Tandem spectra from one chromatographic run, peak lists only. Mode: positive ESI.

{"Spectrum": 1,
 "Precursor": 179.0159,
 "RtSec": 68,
 "ms2": [[90.9326, 7.5], [101.0022, 100.0], [102.0077, 8.5], [102.0922, 8.3], [103.0035, 9.6], [107.9966, 7.6], [122.9472, 8.5], [136.9561, 7.3], [137.0051, 7.8], [137.9984, 9.1], [140.0072, 7.6], [145.9986, 7.6], [147.0030, 8.5], [162.9736, 13.5]]}

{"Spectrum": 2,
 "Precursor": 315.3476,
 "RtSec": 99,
 "ms2": [[162.9734, 88.7], [180.9830, 36.4], [186.1117, 42.4], [197.9760, 37.9], [235.0887, 36.4], [240.9872, 78.0], [247.9040, 37.9], [254.9608, 66.7], [256.2664, 37.9], [257.2485, 37.9], [270.9717, 39.4], [271.2666, 36.4], [283.1832, 39.4], [313.2083, 100.0]]}

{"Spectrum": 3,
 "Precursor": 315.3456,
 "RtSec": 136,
 "ms2": [[149.0628, 21.5], [162.9715, 94.5], [180.9832, 46.9], [235.0514, 26.6], [240.9849, 100.0], [253.9899, 29.7], [257.9716, 44.5], [264.9579, 22.6], [272.0594, 22.6], [285.2809, 37.5], [301.1837, 23.8], [312.2092, 25.8], [313.2094, 71.9], [313.3107, 22.6]]}

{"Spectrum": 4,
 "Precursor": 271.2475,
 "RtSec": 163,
 "ms2": [[117.9123, 66.6], [121.0662, 100.0], [134.9173, 68.2], [135.9710, 71.2], [139.0370, 71.2], [176.9909, 74.2], [197.0613, 84.9], [202.0479, 71.2], [213.0057, 68.2], [214.0991, 72.7], [217.0059, 71.2], [220.0061, 90.9], [235.0568, 87.9], [251.1254, 77.3]]}

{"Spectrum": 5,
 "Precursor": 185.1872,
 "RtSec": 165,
 "ms2": [[97.9681, 98.8], [98.9809, 64.7], [105.0666, 60.2], [113.9605, 76.1], [117.0754, 72.7], [139.0206, 57.9], [139.0779, 64.7], [141.0527, 62.5], [143.0567, 61.4], [143.9618, 88.6], [143.9940, 100.0], [148.0476, 61.4], [148.9739, 59.1], [158.1157, 62.5]]}

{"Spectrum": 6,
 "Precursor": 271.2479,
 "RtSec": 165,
 "ms2": [[44.9071, 67.8], [139.0346, 69.4], [139.9983, 85.5], [154.9862, 69.4], [164.0275, 82.2], [178.0647, 87.1], [179.0698, 71.0], [191.1372, 69.4], [191.9689, 82.2], [194.1115, 69.4], [195.1053, 79.0], [205.0771, 75.8], [241.1084, 69.4], [252.0976, 100.0]]}

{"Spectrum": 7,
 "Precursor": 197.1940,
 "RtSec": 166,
 "ms2": [[105.0705, 17.2], [107.0871, 11.4], [133.0995, 22.6], [135.1164, 32.9], [138.9502, 11.2], [138.9736, 11.6], [157.0691, 12.0], [161.0952, 17.4], [163.1469, 10.4], [166.0239, 10.3], [179.1062, 100.0], [180.1097, 11.0], [189.0603, 11.2], [195.1116, 11.6]]}

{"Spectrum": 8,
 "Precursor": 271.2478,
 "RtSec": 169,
 "ms2": [[155.1052, 69.3], [163.1546, 52.1], [179.1098, 74.3], [190.1217, 78.6], [195.0996, 100.0], [197.1369, 52.1], [219.0128, 48.7], [224.0536, 51.3], [244.2424, 47.0], [249.0833, 54.7], [256.1358, 49.6], [268.0837, 57.3], [269.1368, 73.5], [269.1720, 56.4]]}

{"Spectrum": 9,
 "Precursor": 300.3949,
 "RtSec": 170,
 "ms2": [[121.1013, 48.8], [140.1411, 77.3], [141.0599, 49.6], [162.9717, 66.4], [203.0505, 44.5], [219.0993, 69.8], [229.1517, 47.9], [233.1289, 45.4], [236.1719, 47.0], [240.9819, 100.0], [262.9962, 53.8], [263.7390, 46.2], [264.2368, 47.0], [275.2631, 47.0]]}

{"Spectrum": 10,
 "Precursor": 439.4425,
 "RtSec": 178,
 "ms2": [[103.0538, 4.5], [105.0694, 14.1], [122.0988, 4.6], [189.1353, 4.6], [190.1212, 95.4], [191.1241, 23.6], [207.1487, 100.0], [208.1499, 19.2], [233.1275, 22.9], [234.1335, 5.3], [246.0744, 6.1], [318.1782, 9.8], [363.1238, 5.6], [437.2112, 6.9]]}

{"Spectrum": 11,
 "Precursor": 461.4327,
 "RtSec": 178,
 "ms2": [[139.1145, 91.4], [155.0853, 58.1], [160.0810, 63.0], [190.1177, 87.7], [229.1322, 100.0], [231.1266, 66.7], [253.1256, 61.7], [258.0759, 70.4], [259.1060, 60.5], [261.1471, 59.3], [301.1617, 64.2], [305.1444, 63.0], [331.1732, 72.9], [417.0514, 63.0]]}

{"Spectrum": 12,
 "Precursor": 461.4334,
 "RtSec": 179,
 "ms2": [[159.1183, 45.7], [175.0033, 38.7], [189.0933, 39.5], [190.1337, 61.2], [193.0320, 39.5], [229.1290, 100.0], [233.0388, 44.2], [255.1074, 76.7], [269.1046, 41.1], [306.1259, 39.5], [327.1517, 44.2], [341.2029, 41.8], [356.1012, 43.4], [395.0919, 41.1]]}

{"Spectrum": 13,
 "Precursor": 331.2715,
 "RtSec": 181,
 "ms2": [[165.0897, 27.2], [203.1075, 24.3], [212.1677, 26.7], [213.0881, 25.2], [221.1266, 33.7], [229.0646, 26.7], [233.1514, 23.8], [255.1511, 28.2], [276.0530, 25.2], [293.1800, 28.2], [313.1176, 26.2], [313.1814, 32.7], [329.0623, 26.7], [329.1709, 100.0]]}

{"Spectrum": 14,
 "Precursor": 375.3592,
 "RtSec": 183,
 "ms2": [[98.9743, 26.8], [115.0541, 27.7], [125.0907, 25.3], [129.0757, 26.8], [190.1226, 39.4], [241.1244, 29.1], [254.0862, 25.8], [271.7292, 32.9], [305.1345, 46.5], [308.1765, 30.1], [337.1794, 40.4], [342.1762, 32.4], [355.1823, 25.8], [373.2030, 100.0]]}

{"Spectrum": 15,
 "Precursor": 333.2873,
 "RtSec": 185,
 "ms2": [[85.1000, 45.4], [91.0546, 42.1], [111.1184, 46.3], [123.0848, 47.1], [165.0872, 43.8], [213.1283, 44.6], [220.1308, 47.1], [235.0769, 48.8], [247.7321, 55.4], [255.1559, 100.0], [258.1178, 47.1], [269.0430, 45.4], [287.1420, 42.1], [288.1410, 43.8]]}

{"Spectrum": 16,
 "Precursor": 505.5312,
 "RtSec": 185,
 "ms2": [[135.0749, 86.5], [147.0304, 100.0], [147.0859, 78.0], [162.0638, 78.0], [164.0330, 98.3], [225.1037, 88.2], [254.1973, 81.3], [292.1609, 83.0], [359.1838, 79.7], [390.8009, 93.2], [409.1175, 98.3], [462.7494, 84.8], [488.2039, 79.7], [494.6619, 94.9]]}

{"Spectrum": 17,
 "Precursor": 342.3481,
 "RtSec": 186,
 "ms2": [[107.0822, 42.1], [119.0887, 38.1], [149.0957, 100.0], [151.0784, 40.5], [177.1104, 41.3], [197.0450, 42.1], [197.7831, 44.5], [237.9553, 38.9], [263.1225, 38.9], [265.1502, 40.5], [282.1331, 43.7], [304.9816, 42.1], [323.1120, 45.3], [327.1593, 41.3]]}

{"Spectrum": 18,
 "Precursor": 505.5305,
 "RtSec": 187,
 "ms2": [[125.1019, 86.4], [133.0680, 78.8], [135.0840, 100.0], [176.9886, 87.9], [189.0525, 95.5], [217.1677, 75.8], [242.0956, 83.3], [290.0389, 89.4], [345.0994, 75.8], [382.1851, 92.4], [432.1281, 83.3], [462.7449, 81.8], [470.1064, 77.3], [484.2153, 77.3]]}

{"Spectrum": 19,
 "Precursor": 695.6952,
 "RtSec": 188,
 "ms2": [[342.2146, 56.8], [343.2186, 16.9], [344.2179, 2.2], [361.1587, 2.1], [376.1984, 100.0], [377.2024, 30.1], [378.2029, 6.1]]}

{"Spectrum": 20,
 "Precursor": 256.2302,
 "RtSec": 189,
 "ms2": [[101.0020, 60.4], [105.0310, 59.4], [125.1287, 53.1], [177.1125, 50.0], [178.9452, 79.1], [189.1621, 55.2], [212.1062, 83.3], [225.1545, 64.6], [227.0785, 51.0], [229.0965, 100.0], [231.0175, 62.5], [231.1325, 52.1], [251.2524, 52.1], [251.2745, 56.3]]}

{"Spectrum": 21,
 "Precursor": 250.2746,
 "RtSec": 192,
 "ms2": [[142.0424, 64.4], [143.0926, 50.5], [144.0415, 50.5], [151.1508, 54.5], [182.0594, 58.4], [189.0660, 54.5], [191.0549, 52.5], [191.1046, 100.0], [191.9140, 50.5], [196.0851, 50.5], [205.0843, 59.4], [212.0719, 50.5], [231.1321, 80.2], [248.0701, 50.5]]}

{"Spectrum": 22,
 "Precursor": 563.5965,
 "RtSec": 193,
 "ms2": [[136.0756, 70.2], [149.1368, 66.2], [163.0734, 70.2], [172.1275, 66.2], [190.1264, 71.5], [242.0167, 66.2], [325.1860, 68.8], [334.3787, 66.2], [341.2029, 81.8], [355.2045, 76.6], [445.1047, 70.2], [493.2107, 79.2], [522.2216, 100.0], [529.2708, 70.2]]}

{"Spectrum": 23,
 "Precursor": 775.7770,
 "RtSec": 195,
 "ms2": [[105.0736, 88.4], [163.0734, 81.7], [163.1071, 81.7], [220.0536, 88.4], [225.1869, 85.1], [262.1258, 81.7], [275.1443, 85.1], [355.1819, 83.3], [388.2214, 100.0], [447.2777, 83.3], [492.9808, 83.3], [569.2299, 81.7], [661.7569, 85.1], [671.4153, 93.4]]}

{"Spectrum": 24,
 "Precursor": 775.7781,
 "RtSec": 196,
 "ms2": [[190.1181, 67.6], [278.1328, 84.5], [363.1083, 78.9], [388.2180, 100.0], [428.2398, 95.8], [555.2294, 80.3], [555.3028, 70.4], [556.3475, 81.7], [592.2072, 76.1], [628.2688, 69.0], [649.2090, 69.0], [669.3908, 97.2], [670.3801, 92.9], [733.2580, 76.1]]}

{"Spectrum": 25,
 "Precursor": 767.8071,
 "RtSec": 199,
 "ms2": [[148.1105, 100.0], [253.1522, 17.4], [261.1950, 26.9], [261.2437, 12.8], [289.1908, 31.3], [314.1995, 12.8], [323.2356, 16.9], [402.2726, 57.3], [419.2325, 17.2], [455.1817, 13.2], [515.3548, 72.8], [516.3604, 49.9], [560.6407, 14.4], [765.3784, 17.9]]}

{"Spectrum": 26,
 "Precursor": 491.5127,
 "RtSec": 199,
 "ms2": [[105.0654, 70.0], [135.1185, 70.0], [140.1562, 80.0], [146.0184, 81.4], [148.1227, 81.4], [151.1165, 68.5], [178.9900, 70.0], [251.0657, 78.6], [313.0366, 70.0], [341.2615, 70.0], [374.2569, 88.5], [376.6706, 84.2], [391.0284, 72.8], [426.1722, 100.0]]}

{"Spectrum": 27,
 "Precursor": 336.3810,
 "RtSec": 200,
 "ms2": [[119.0864, 48.4], [147.0397, 63.4], [155.0903, 72.0], [177.1207, 58.1], [186.1333, 48.4], [188.1013, 88.2], [221.1530, 48.4], [235.0966, 52.7], [271.2025, 57.0], [279.0995, 100.0], [281.0474, 53.8], [286.1779, 50.5], [296.1464, 60.2], [306.1602, 58.1]]}

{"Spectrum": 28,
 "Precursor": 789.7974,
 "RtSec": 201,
 "ms2": [[249.1555, 47.0], [273.1443, 47.0], [352.9651, 55.0], [397.1987, 47.0], [401.2262, 53.0], [407.2031, 46.0], [413.2267, 46.0], [478.2169, 48.0], [571.2064, 51.0], [606.2549, 52.0], [659.3121, 54.0], [683.4046, 100.0], [684.4092, 63.0], [742.7123, 57.0]]}

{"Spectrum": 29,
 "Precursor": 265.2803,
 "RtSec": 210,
 "ms2": [[101.0038, 38.5], [125.0974, 33.3], [131.0852, 34.8], [137.0599, 100.0], [153.0356, 36.3], [188.1315, 39.3], [189.0771, 37.8], [202.0228, 38.5], [242.0490, 34.8], [247.1660, 63.7], [249.0459, 38.5], [249.1513, 55.5], [263.0804, 37.0], [263.1288, 91.9]]}

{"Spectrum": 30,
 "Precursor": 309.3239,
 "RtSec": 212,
 "ms2": [[109.0660, 52.3], [146.1076, 52.3], [153.1330, 68.2], [161.0975, 93.4], [163.0786, 53.3], [165.0207, 100.0], [209.1612, 53.3], [211.9823, 54.2], [227.1802, 51.4], [290.1710, 71.9], [290.2015, 64.5], [294.2426, 73.8], [307.1871, 76.6], [307.2794, 52.3]]}

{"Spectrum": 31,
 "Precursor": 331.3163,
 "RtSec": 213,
 "ms2": [[105.0717, 38.9], [135.0784, 38.9], [155.1352, 36.9], [184.0923, 44.3], [191.1129, 33.5], [193.1014, 33.5], [242.0956, 35.6], [251.2018, 40.9], [252.1867, 37.6], [253.1426, 100.0], [269.1180, 35.6], [276.1358, 35.6], [315.1919, 39.6], [329.1765, 76.5]]}

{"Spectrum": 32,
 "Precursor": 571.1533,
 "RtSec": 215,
 "ms2": [[88.0213, 8.7], [96.0486, 6.9], [189.1292, 7.5], [296.2126, 9.9], [316.9297, 100.0], [317.9326, 25.5], [318.9249, 53.0], [319.9279, 7.3], [320.9229, 12.9], [334.9416, 18.8], [335.9432, 7.7], [336.9364, 18.7], [384.6962, 6.8], [569.3170, 15.0]]}

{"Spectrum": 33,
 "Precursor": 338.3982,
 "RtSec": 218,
 "ms2": [[132.9951, 9.8], [188.0552, 9.1], [205.0092, 10.0], [214.1695, 9.6], [247.9669, 9.3], [259.1609, 8.9], [263.0547, 8.9], [263.1616, 100.0], [266.1777, 11.1], [278.0835, 10.2], [303.2269, 18.7], [313.1085, 15.9], [335.2196, 14.1], [336.2151, 16.8]]}

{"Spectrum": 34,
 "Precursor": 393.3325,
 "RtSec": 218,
 "ms2": [[151.0761, 14.3], [199.0809, 10.9], [210.0803, 10.9], [238.0382, 11.7], [312.1365, 11.3], [318.8376, 12.9], [320.1147, 10.5], [332.9615, 10.5], [354.6612, 12.1], [357.2034, 100.0], [358.2022, 16.3], [358.2402, 10.9], [359.2040, 15.3], [391.2075, 16.7]]}

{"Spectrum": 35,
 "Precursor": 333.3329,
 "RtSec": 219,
 "ms2": [[136.9708, 66.2], [145.0704, 72.7], [146.1052, 66.2], [147.1148, 63.6], [163.0786, 64.9], [175.0956, 66.2], [179.9598, 62.3], [195.1113, 67.5], [199.1125, 76.6], [235.1702, 70.1], [275.1017, 64.9], [295.0987, 100.0], [299.2058, 68.8], [315.1513, 63.6]]}

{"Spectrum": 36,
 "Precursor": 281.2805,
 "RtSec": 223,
 "ms2": [[120.0509, 3.5], [121.0613, 4.6], [166.0901, 3.3], [177.0449, 3.3], [181.0762, 2.9], [199.1125, 3.1], [205.1496, 3.7], [207.0969, 23.2], [208.0991, 3.3], [228.1208, 3.0], [239.1609, 100.0], [240.1646, 21.8], [241.1160, 3.0], [279.1473, 3.0]]}

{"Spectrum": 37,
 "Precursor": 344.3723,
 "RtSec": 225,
 "ms2": [[127.0049, 48.3], [145.0169, 18.4], [163.0253, 10.3], [181.0968, 17.6], [192.1309, 11.3], [201.1342, 14.7], [215.0602, 11.1], [236.1515, 40.9], [245.1586, 100.0], [254.1633, 12.9], [255.1256, 27.3], [273.1371, 16.4], [280.1731, 19.9], [300.2121, 17.6]]}

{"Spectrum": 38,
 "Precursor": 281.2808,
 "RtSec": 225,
 "ms2": [[95.0880, 2.7], [111.0458, 2.5], [127.0103, 3.0], [150.0259, 2.7], [170.9817, 2.5], [176.1248, 3.3], [187.0695, 2.6], [207.0988, 17.6], [208.1113, 2.5], [219.1437, 2.6], [239.1622, 100.0], [240.1659, 24.5], [241.1643, 4.8], [267.1316, 3.1]]}

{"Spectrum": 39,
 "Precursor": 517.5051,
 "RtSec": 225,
 "ms2": [[127.0047, 28.6], [145.0161, 20.3], [163.0263, 17.4], [173.0120, 16.4], [213.0775, 21.6], [229.0806, 26.5], [231.0892, 10.3], [255.1269, 21.6], [273.1363, 24.0], [301.1318, 35.4], [303.1493, 14.7], [319.1427, 100.0], [343.1753, 12.2], [514.3416, 13.0]]}

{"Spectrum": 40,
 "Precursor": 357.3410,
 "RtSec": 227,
 "ms2": [[146.0578, 25.7], [149.0939, 31.7], [199.0482, 27.2], [249.1728, 30.7], [271.1048, 42.6], [289.1098, 33.2], [291.0680, 28.2], [301.1341, 27.2], [315.1616, 28.2], [317.1023, 41.1], [330.1169, 26.2], [337.2504, 25.7], [355.1764, 44.1], [355.2780, 100.0]]}

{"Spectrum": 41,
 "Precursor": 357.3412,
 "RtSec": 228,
 "ms2": [[127.0037, 60.4], [145.1023, 55.9], [170.0982, 46.8], [182.8156, 57.6], [221.1514, 45.9], [241.1657, 44.1], [249.0911, 43.2], [272.0684, 46.8], [302.1401, 44.1], [317.1062, 67.5], [319.1459, 89.2], [330.1116, 69.3], [355.1868, 77.5], [355.2806, 100.0]]}

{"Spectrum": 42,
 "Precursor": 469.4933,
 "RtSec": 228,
 "ms2": [[135.0038, 49.5], [135.0431, 45.5], [173.0277, 58.4], [239.1625, 52.5], [251.1609, 70.3], [259.1128, 100.0], [260.1171, 46.5], [261.1327, 43.6], [335.1087, 43.6], [336.3958, 50.5], [409.2561, 44.6], [437.1706, 58.4], [443.3038, 45.5], [460.7459, 58.4]]}

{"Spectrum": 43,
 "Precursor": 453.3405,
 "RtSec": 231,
 "ms2": [[161.0656, 5.1], [231.0126, 4.1], [239.1608, 100.0], [240.1651, 18.7], [240.2028, 4.1], [241.1659, 5.2], [271.1636, 3.9], [309.1362, 3.9], [315.1761, 4.1], [365.8957, 4.3], [378.2004, 4.7], [401.2758, 4.2], [414.2392, 3.9], [451.2918, 8.2]]}

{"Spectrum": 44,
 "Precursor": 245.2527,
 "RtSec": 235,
 "ms2": [[111.1166, 53.0], [127.0064, 85.6], [145.0174, 48.3], [181.0993, 58.9], [183.1726, 39.4], [189.0783, 24.1], [201.1314, 36.4], [202.0213, 22.9], [210.1355, 34.3], [215.0629, 36.0], [215.1125, 25.0], [221.1074, 22.9], [227.1457, 32.2], [236.1517, 100.0]]}

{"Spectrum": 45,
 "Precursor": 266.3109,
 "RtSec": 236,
 "ms2": [[125.0937, 47.5], [127.0069, 96.0], [150.9467, 52.5], [167.0258, 53.5], [187.0837, 54.4], [189.1360, 50.5], [203.0240, 53.5], [205.0221, 57.4], [215.0602, 57.4], [235.1385, 50.5], [236.1557, 48.5], [245.1575, 100.0], [255.1250, 87.1], [257.1597, 51.5]]}

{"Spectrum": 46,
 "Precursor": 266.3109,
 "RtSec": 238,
 "ms2": [[119.0831, 77.0], [134.9578, 85.2], [161.1340, 77.0], [175.1469, 75.4], [177.0905, 93.4], [186.0779, 78.7], [191.1857, 88.5], [223.1236, 77.0], [223.2520, 95.1], [224.9350, 86.9], [230.2242, 78.7], [236.1470, 86.9], [245.1535, 100.0], [248.2508, 93.4]]}

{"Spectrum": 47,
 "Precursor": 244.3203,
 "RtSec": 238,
 "ms2": [[93.0695, 18.2], [109.1000, 31.6], [159.9667, 18.6], [164.1514, 17.5], [165.0193, 18.6], [168.0804, 19.3], [181.1036, 19.0], [183.1739, 36.1], [184.1811, 20.1], [195.1321, 20.4], [216.1468, 21.2], [226.2190, 61.7], [227.2003, 100.0], [228.2178, 29.7]]}

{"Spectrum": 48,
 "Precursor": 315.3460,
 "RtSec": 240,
 "ms2": [[90.1254, 6.9], [102.0071, 5.5], [117.0680, 7.9], [181.1251, 5.6], [183.1069, 6.5], [204.0432, 5.8], [217.0756, 5.9], [220.8533, 6.4], [238.0432, 5.9], [239.1603, 100.0], [240.1657, 14.5], [255.2250, 6.4], [284.1342, 5.8], [313.2125, 6.5]]}

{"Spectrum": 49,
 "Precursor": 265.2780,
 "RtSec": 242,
 "ms2": [[121.1027, 73.0], [145.1078, 60.8], [147.1283, 62.2], [182.9807, 66.2], [192.0842, 60.8], [226.0412, 82.5], [235.1115, 67.6], [239.1255, 94.6], [241.8441, 62.2], [247.0802, 73.0], [254.2568, 74.3], [263.0907, 83.8], [263.1552, 100.0], [263.2155, 67.6]]}

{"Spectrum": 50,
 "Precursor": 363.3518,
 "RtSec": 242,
 "ms2": [[125.8811, 75.0], [146.0634, 63.2], [147.1042, 70.6], [181.0987, 58.8], [191.1065, 69.1], [217.0848, 76.5], [220.1033, 60.3], [243.7386, 63.2], [257.1939, 75.0], [262.9605, 63.2], [275.1011, 61.7], [295.1815, 63.2], [349.2443, 63.2], [361.2335, 100.0]]}

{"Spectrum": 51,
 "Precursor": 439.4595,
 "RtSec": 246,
 "ms2": [[106.0338, 31.7], [209.0882, 30.4], [218.1860, 28.5], [269.1602, 31.7], [335.1110, 42.4], [343.2244, 33.6], [409.2388, 29.8], [411.9807, 40.5], [416.2284, 29.8], [418.0369, 32.3], [423.2895, 33.6], [433.2756, 33.6], [437.2048, 58.9], [437.2427, 100.0]]}

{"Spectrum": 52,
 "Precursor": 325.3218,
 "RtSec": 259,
 "ms2": [[127.0351, 19.0], [131.0915, 12.6], [137.0573, 46.8], [173.1286, 13.0], [199.1676, 10.7], [202.0027, 13.7], [223.1164, 11.1], [227.0511, 10.5], [231.0293, 11.5], [250.1891, 10.5], [277.1801, 100.0], [278.1868, 37.8], [285.2816, 18.4], [286.2863, 16.0]]}

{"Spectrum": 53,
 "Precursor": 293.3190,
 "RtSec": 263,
 "ms2": [[118.0718, 26.0], [120.9126, 30.5], [126.0065, 29.5], [135.0765, 33.5], [142.1274, 29.5], [160.1328, 100.0], [172.1168, 23.5], [177.0862, 24.0], [201.1270, 25.5], [227.0632, 25.0], [273.1844, 28.5], [273.2177, 45.0], [277.1122, 24.0], [277.1738, 24.5]]}

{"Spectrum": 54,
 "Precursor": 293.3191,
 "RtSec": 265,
 "ms2": [[110.0694, 52.6], [140.1056, 100.0], [142.1252, 52.6], [144.1010, 56.8], [160.1334, 88.4], [161.0972, 53.7], [165.8086, 56.8], [193.1537, 48.4], [232.9359, 52.6], [248.0110, 52.6], [273.2230, 84.2], [275.1953, 77.9], [278.2166, 52.6], [291.0773, 54.7]]}

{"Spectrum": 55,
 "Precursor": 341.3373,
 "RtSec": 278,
 "ms2": [[105.0689, 68.9], [143.0849, 60.8], [161.0944, 100.0], [206.1271, 63.5], [232.1435, 60.8], [279.1961, 81.1], [281.1670, 68.9], [295.0795, 74.3], [322.2650, 75.7], [323.1973, 60.8], [324.1933, 75.7], [326.2136, 63.5], [338.6941, 60.8], [339.1933, 77.0]]}

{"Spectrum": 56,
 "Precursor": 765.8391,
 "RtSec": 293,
 "ms2": [[165.0174, 39.6], [179.0668, 30.2], [238.8982, 30.9], [288.9417, 51.8], [309.2498, 29.5], [427.2820, 32.4], [449.7991, 37.4], [496.6696, 29.5], [499.2317, 32.4], [555.3504, 54.7], [675.9944, 32.4], [724.0820, 33.1], [759.9682, 30.2], [763.5333, 100.0]]}

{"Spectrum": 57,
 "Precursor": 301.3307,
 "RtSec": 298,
 "ms2": [[117.0678, 56.9], [119.0838, 89.5], [121.1004, 46.4], [129.0689, 48.0], [131.0829, 100.0], [133.1027, 68.3], [144.0955, 51.2], [145.0996, 87.8], [146.1070, 45.5], [185.1332, 47.2], [187.1479, 60.2], [189.0904, 48.0], [199.1445, 65.1], [237.1596, 58.6]]}

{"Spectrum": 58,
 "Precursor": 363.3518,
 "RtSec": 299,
 "ms2": [[121.1093, 62.5], [132.0613, 58.7], [158.9620, 55.0], [172.0224, 63.7], [181.0533, 65.0], [225.1656, 61.2], [229.0670, 100.0], [271.0599, 55.0], [272.2078, 61.2], [323.1290, 73.7], [325.1698, 80.0], [341.1424, 72.5], [342.1373, 55.0], [343.1502, 55.0]]}

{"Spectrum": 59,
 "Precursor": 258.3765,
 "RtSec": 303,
 "ms2": [[119.0834, 49.4], [149.1308, 54.2], [154.9732, 45.8], [188.0216, 71.1], [193.1918, 42.2], [195.1160, 47.0], [199.1475, 50.6], [204.1346, 50.6], [216.9471, 62.7], [223.0891, 56.6], [227.1015, 55.4], [235.0981, 74.7], [240.2007, 45.8], [256.2546, 100.0]]}

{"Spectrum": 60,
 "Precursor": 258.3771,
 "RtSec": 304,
 "ms2": [[144.0382, 95.4], [145.0981, 75.1], [145.1604, 100.0], [153.0592, 78.1], [154.8022, 65.6], [164.9762, 73.4], [178.9440, 79.7], [182.0344, 85.9], [212.2074, 78.1], [214.9993, 73.4], [229.0878, 92.2], [239.1223, 71.9], [256.1290, 85.9], [256.2964, 73.4]]}

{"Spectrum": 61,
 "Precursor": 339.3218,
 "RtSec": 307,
 "ms2": [[134.9560, 67.1], [143.1061, 77.1], [181.1202, 64.3], [207.1165, 100.0], [209.1490, 74.3], [259.2757, 68.6], [274.0758, 61.4], [275.1211, 74.3], [277.1547, 65.7], [322.6719, 62.8], [323.1922, 90.0], [324.1963, 57.1], [337.1025, 80.0], [337.2426, 75.7]]}

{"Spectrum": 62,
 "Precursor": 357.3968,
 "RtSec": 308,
 "ms2": [[162.1416, 22.1], [175.1055, 26.1], [183.1022, 18.9], [203.0673, 20.9], [220.9343, 20.1], [229.1242, 27.7], [231.0351, 22.5], [265.3347, 18.9], [284.1788, 21.7], [311.1618, 40.2], [340.8800, 20.1], [341.1844, 19.3], [355.1788, 32.9], [355.2830, 100.0]]}

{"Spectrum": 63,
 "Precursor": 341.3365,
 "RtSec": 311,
 "ms2": [[109.1047, 14.6], [128.0652, 22.6], [157.1211, 15.3], [224.1476, 19.4], [261.0769, 15.6], [276.0529, 14.9], [300.1738, 16.0], [321.1834, 15.6], [323.2001, 14.9], [324.2003, 22.6], [325.2158, 49.0], [326.2189, 32.3], [339.1299, 15.3], [339.1925, 100.0]]}

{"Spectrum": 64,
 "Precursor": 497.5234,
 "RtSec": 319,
 "ms2": [[96.0595, 31.2], [136.0681, 32.5], [187.0846, 32.5], [196.1017, 36.3], [198.0873, 100.0], [207.0883, 33.8], [270.1328, 69.4], [283.1361, 71.4], [302.1233, 43.3], [303.1276, 54.8], [311.1839, 40.8], [386.2214, 78.3], [480.3233, 38.9], [495.3148, 49.1]]}

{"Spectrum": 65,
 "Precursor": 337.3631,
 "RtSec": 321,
 "ms2": [[119.0055, 17.6], [143.0874, 18.2], [206.1152, 100.0], [207.1194, 37.1], [210.0944, 17.3], [231.0323, 18.6], [258.2784, 41.2], [259.2890, 22.0], [297.1101, 18.2], [300.6983, 17.6], [319.6699, 18.9], [322.1687, 18.9], [335.1717, 42.8], [335.2196, 70.7]]}

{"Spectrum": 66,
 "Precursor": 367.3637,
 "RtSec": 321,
 "ms2": [[91.0538, 4.5], [158.9624, 6.8], [169.0871, 4.9], [269.1212, 4.6], [291.1927, 10.1], [343.1455, 6.1], [348.6689, 4.7], [349.2134, 100.0], [350.2144, 20.0], [351.2110, 8.9], [352.2762, 4.7], [365.1377, 11.7], [365.2056, 15.8], [365.2643, 8.2]]}

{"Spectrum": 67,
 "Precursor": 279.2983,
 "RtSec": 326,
 "ms2": [[107.0854, 83.8], [109.1017, 48.7], [123.1174, 60.4], [137.1311, 53.2], [147.1159, 75.7], [151.1462, 78.4], [163.1160, 46.0], [175.0870, 58.6], [191.1397, 87.4], [195.9119, 49.6], [209.1528, 100.0], [233.1266, 53.2], [236.9417, 46.9], [243.2061, 90.1]]}

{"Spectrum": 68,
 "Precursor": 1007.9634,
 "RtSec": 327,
 "ms2": [[257.1399, 76.3], [301.1708, 72.7], [311.1387, 76.3], [357.1389, 89.1], [394.2625, 96.4], [395.1559, 100.0], [400.1796, 78.2], [443.2269, 74.6], [458.1768, 80.0], [519.1763, 70.9], [634.0405, 89.1], [657.2627, 94.6], [706.7313, 98.2], [762.3671, 74.6]]}

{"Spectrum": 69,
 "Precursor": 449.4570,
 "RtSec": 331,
 "ms2": [[174.1328, 86.5], [186.0843, 77.9], [188.0657, 81.3], [190.1234, 77.9], [215.0894, 86.5], [221.0348, 79.6], [250.1840, 100.0], [273.1580, 79.6], [305.0861, 88.2], [309.1837, 84.7], [325.1867, 84.7], [337.1627, 83.0], [368.2923, 81.3], [405.2236, 91.5]]}

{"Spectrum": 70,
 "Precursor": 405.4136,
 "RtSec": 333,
 "ms2": [[127.0091, 75.9], [187.0274, 82.7], [204.9832, 81.0], [242.2905, 79.3], [250.8233, 75.9], [259.1993, 82.7], [299.1958, 79.3], [342.2484, 77.6], [346.2098, 79.3], [348.1378, 79.3], [363.1514, 86.1], [364.1985, 77.6], [381.1677, 75.9], [399.1856, 100.0]]}

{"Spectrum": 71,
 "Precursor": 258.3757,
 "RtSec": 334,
 "ms2": [[90.9797, 62.8], [121.0942, 54.6], [126.0958, 56.9], [129.0467, 52.3], [133.0007, 55.8], [133.0834, 100.0], [151.1186, 54.6], [157.9879, 52.3], [169.0578, 61.6], [187.0580, 56.9], [211.2026, 52.3], [220.0950, 61.6], [231.1805, 55.8], [256.2984, 55.8]]}

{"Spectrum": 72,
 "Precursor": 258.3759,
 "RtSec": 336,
 "ms2": [[107.0856, 31.8], [129.9911, 30.5], [155.1440, 87.4], [193.1618, 33.8], [194.1033, 44.4], [202.0876, 30.5], [203.2207, 35.1], [211.2057, 100.0], [212.2040, 31.8], [214.9183, 32.4], [235.1122, 41.7], [236.9403, 31.1], [237.0016, 33.1], [239.2008, 37.1]]}

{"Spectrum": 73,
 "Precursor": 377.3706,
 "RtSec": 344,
 "ms2": [[152.9715, 54.7], [173.0138, 49.5], [185.1333, 50.5], [252.1114, 51.6], [293.2083, 72.6], [303.1056, 52.6], [318.1845, 53.7], [327.1246, 49.5], [337.2575, 48.4], [356.2610, 51.6], [360.1551, 48.4], [363.3104, 100.0], [375.0912, 67.4], [375.2574, 49.5]]}

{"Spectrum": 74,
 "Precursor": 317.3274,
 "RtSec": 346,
 "ms2": [[72.9556, 6.1], [121.0979, 8.1], [123.1167, 7.4], [171.1267, 6.4], [177.0868, 20.9], [178.0917, 6.1], [187.1587, 6.4], [208.9803, 7.2], [239.1596, 9.9], [301.2136, 14.3], [315.1064, 10.4], [315.1434, 8.3], [315.1889, 30.1], [315.2242, 100.0]]}

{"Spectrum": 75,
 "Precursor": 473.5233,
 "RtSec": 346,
 "ms2": [[91.0522, 15.7], [122.1040, 16.7], [227.0638, 16.3], [270.9795, 25.7], [279.2105, 17.3], [289.1212, 16.3], [302.1849, 20.7], [337.1371, 19.3], [353.1506, 16.7], [383.2048, 18.0], [390.1974, 16.0], [470.7870, 16.3], [471.2588, 21.3], [471.3263, 100.0]]}

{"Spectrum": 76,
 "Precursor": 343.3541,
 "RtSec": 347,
 "ms2": [[105.0795, 12.2], [163.0735, 19.1], [179.0756, 11.3], [183.1218, 11.9], [195.0721, 11.9], [205.0779, 12.6], [211.1665, 12.2], [288.1251, 13.3], [323.6645, 11.7], [325.2140, 37.8], [326.2231, 23.4], [333.6569, 12.8], [341.2082, 100.0], [341.2634, 34.0]]}

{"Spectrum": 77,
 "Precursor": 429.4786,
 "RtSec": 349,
 "ms2": [[175.0802, 24.1], [225.1761, 19.4], [226.9413, 28.7], [243.2001, 23.2], [305.1467, 20.3], [339.1905, 20.7], [371.1644, 24.5], [380.3245, 20.3], [383.2016, 21.1], [386.0309, 19.4], [399.2195, 19.4], [400.1344, 23.2], [427.1240, 25.7], [427.3019, 100.0]]}

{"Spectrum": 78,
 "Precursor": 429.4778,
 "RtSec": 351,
 "ms2": [[115.0732, 41.0], [149.0983, 43.8], [158.9782, 41.9], [226.9509, 47.6], [246.1010, 46.7], [294.9377, 55.3], [310.8811, 49.5], [319.1488, 41.9], [351.2803, 42.9], [381.1826, 43.8], [410.3207, 84.7], [419.1671, 46.7], [427.2996, 100.0], [427.3506, 48.6]]}

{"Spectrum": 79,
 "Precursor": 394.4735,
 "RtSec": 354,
 "ms2": [[121.0978, 40.0], [163.1511, 31.0], [189.1582, 31.7], [247.0805, 30.3], [302.1596, 30.3], [309.1732, 36.6], [315.2700, 30.3], [317.2096, 100.0], [317.2674, 37.2], [335.1721, 55.9], [336.1285, 30.3], [339.1560, 32.4], [353.1750, 35.2], [392.2038, 42.7]]}

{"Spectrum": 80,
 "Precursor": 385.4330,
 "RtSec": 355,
 "ms2": [[97.1031, 84.7], [204.8577, 54.1], [211.0934, 49.4], [251.8424, 48.2], [271.1459, 53.0], [279.0636, 53.0], [305.2029, 95.3], [318.8776, 58.8], [325.1937, 48.2], [328.1977, 47.1], [353.2251, 49.4], [369.9103, 47.1], [371.2281, 48.2], [383.2774, 100.0]]}

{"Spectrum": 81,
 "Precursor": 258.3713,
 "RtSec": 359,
 "ms2": [[93.0429, 24.4], [145.1085, 32.6], [160.0460, 18.5], [171.1163, 19.9], [176.0952, 24.9], [186.0281, 21.3], [200.0991, 24.4], [203.0855, 19.9], [207.8775, 17.2], [239.2383, 22.6], [241.1565, 24.4], [243.1755, 17.2], [256.1441, 22.2], [256.3004, 100.0]]}

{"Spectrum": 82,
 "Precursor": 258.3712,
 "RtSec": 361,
 "ms2": [[109.1015, 8.4], [113.1384, 8.2], [128.9498, 6.8], [141.1662, 7.7], [170.0094, 7.6], [192.9389, 11.6], [197.8006, 6.6], [197.9742, 9.0], [209.0873, 8.0], [219.0910, 7.1], [246.1420, 6.6], [246.8637, 7.6], [256.2613, 10.4], [256.3006, 100.0]]}

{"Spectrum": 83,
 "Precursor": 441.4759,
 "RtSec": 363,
 "ms2": [[124.0819, 71.4], [133.0998, 64.9], [136.1683, 68.8], [293.2152, 70.1], [299.6906, 67.5], [321.2435, 71.4], [337.2157, 100.0], [352.9021, 68.8], [359.0179, 90.9], [363.2607, 64.9], [404.3307, 81.8], [439.2153, 70.1], [439.2944, 66.2], [439.6908, 66.2]]}

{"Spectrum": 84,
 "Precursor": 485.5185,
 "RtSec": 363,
 "ms2": [[105.0682, 75.0], [105.0893, 100.0], [155.0658, 68.7], [177.1158, 84.3], [182.0707, 65.6], [190.1203, 68.7], [267.0576, 64.0], [344.2164, 71.9], [397.1525, 79.7], [407.1733, 76.5], [420.7187, 71.9], [450.2432, 64.0], [453.4028, 68.7], [483.3394, 75.0]]}

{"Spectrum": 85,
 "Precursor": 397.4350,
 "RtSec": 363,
 "ms2": [[105.9868, 42.9], [135.0051, 46.7], [157.1018, 50.5], [169.9886, 54.3], [191.1629, 42.9], [216.9342, 40.0], [295.2051, 46.7], [311.2435, 44.8], [319.2076, 50.5], [321.2411, 100.0], [322.1287, 41.0], [337.1791, 45.7], [371.1999, 40.0], [395.2236, 55.3]]}

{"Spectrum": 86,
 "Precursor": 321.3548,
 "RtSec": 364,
 "ms2": [[117.0686, 34.3], [119.0903, 37.3], [123.1217, 37.3], [135.0860, 34.3], [162.1373, 30.6], [190.1655, 31.4], [217.1540, 32.1], [231.1668, 36.6], [235.0373, 31.4], [260.1310, 39.5], [263.2351, 36.6], [278.1320, 32.8], [303.2245, 100.0], [319.2263, 52.3]]}

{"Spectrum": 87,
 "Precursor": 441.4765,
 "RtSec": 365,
 "ms2": [[137.0264, 92.6], [139.0722, 81.5], [223.1386, 100.0], [227.0555, 83.3], [282.2824, 79.6], [303.1418, 72.2], [337.2010, 75.9], [344.2052, 75.9], [355.2238, 79.6], [367.1394, 68.5], [373.2229, 74.0], [375.2092, 92.6], [381.6738, 72.2], [438.7690, 88.9]]}

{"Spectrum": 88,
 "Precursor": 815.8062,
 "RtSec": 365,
 "ms2": [[244.1790, 84.6], [344.2274, 80.7], [427.1757, 90.4], [438.1773, 98.1], [462.2425, 86.5], [475.1655, 80.7], [487.2172, 78.8], [558.1978, 82.7], [615.1660, 100.0], [641.0375, 96.1], [643.0998, 78.8], [670.8599, 82.7], [683.1378, 80.7], [775.9978, 88.4]]}

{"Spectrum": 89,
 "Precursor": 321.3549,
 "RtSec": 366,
 "ms2": [[125.0938, 15.1], [137.0567, 13.7], [139.0722, 15.1], [153.1685, 21.4], [177.0975, 14.5], [187.1116, 14.0], [213.1815, 15.3], [243.0858, 13.7], [263.2374, 18.6], [279.1053, 13.4], [279.1652, 15.1], [301.2132, 18.6], [303.2270, 100.0], [319.2179, 23.8]]}

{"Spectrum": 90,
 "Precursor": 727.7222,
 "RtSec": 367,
 "ms2": [[158.9655, 50.0], [258.9898, 54.6], [343.2240, 100.0], [362.1011, 52.3], [381.1765, 54.6], [428.1922, 60.5], [428.9997, 54.6], [494.2570, 57.0], [530.1078, 54.6], [530.4698, 58.2], [641.3199, 51.2], [690.2955, 51.2], [694.4058, 55.8], [725.5596, 55.8]]}

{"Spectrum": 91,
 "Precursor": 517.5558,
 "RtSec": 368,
 "ms2": [[161.0270, 33.5], [171.0671, 29.9], [176.1271, 34.1], [226.1181, 34.7], [265.9695, 32.9], [333.1563, 71.3], [337.1647, 29.9], [363.9439, 31.7], [403.1673, 31.1], [477.7372, 31.7], [486.2849, 30.5], [515.2625, 100.0], [515.3157, 44.3], [515.3580, 91.6]]}

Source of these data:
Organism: Cyanobacteria
Instrument: maXis
Preparation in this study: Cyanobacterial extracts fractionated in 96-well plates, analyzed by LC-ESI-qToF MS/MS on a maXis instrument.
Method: LC-ESI-qToF MS/MS, maXis
Title: Cyanobacteria
